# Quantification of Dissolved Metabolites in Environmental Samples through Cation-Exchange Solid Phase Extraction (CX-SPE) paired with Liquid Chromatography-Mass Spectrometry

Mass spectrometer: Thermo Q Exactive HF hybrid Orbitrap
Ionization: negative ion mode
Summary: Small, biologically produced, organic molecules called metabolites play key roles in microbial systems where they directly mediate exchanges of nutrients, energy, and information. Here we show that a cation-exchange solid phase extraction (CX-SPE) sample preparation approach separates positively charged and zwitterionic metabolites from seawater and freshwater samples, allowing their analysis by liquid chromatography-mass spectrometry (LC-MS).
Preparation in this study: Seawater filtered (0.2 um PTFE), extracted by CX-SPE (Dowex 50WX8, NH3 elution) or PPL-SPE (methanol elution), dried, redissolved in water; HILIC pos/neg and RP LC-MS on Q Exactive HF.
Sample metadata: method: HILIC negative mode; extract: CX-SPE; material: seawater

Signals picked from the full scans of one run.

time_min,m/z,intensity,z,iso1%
12.67,375.132,3.5e5,-,-
12.69,147.029,4.1e5,-,-
12.76,96.976,6.2e5,-,-
12.76,117.018,3.5e5,-,-
12.79,77.053,5.3e5,-,-
12.81,121.043,7.7e6,1,4
12.86,171.016,7.5e5,1,4
12.87,61.987,2.1e6,-,-
13.04,188.939,3.7e5,-,-
13.10,132.056,5.9e5,-,-
13.28,96.976,5.2e5,-,-
13.32,103.003,4.0e5,-,-
13.35,61.987,2.3e6,-,-
13.55,133.013,2.1e6,1,5
13.61,228.932,5.6e5,-,-
13.66,100.985,6.0e5,-,-
13.70,61.987,1.8e6,-,-
13.70,96.959,5.5e5,-,-
13.70,294.904,3.1e5,-,-
13.72,135.944,5.6e5,1,4
13.81,96.976,4.9e5,-,-
13.88,162.959,5.4e5,-,-
13.98,200.986,4.3e5,1,8
14.13,281.249,6.3e5,-,-
14.13,100.985,5.9e5,-,-
14.14,80.964,6.1e5,-,-
14.20,122.967,4.0e5,-,-
14.42,100.490,4.4e5,-,-
14.44,99.988,5.7e6,1,1
14.46,200.986,2.9e7,1,7
14.46,155.988,2.8e6,1,7
14.46,222.968,6.3e5,1,7
14.46,262.961,3.3e5,-,-
14.52,91.029,6.5e5,-,-
14.52,131.035,3.6e5,-,-
14.55,61.001,3.2e5,-,-
14.73,61.987,1.3e6,-,-
14.75,288.950,3.9e5,-,-
14.76,88.987,7.1e6,1,2
14.81,132.056,7.8e5,-,-
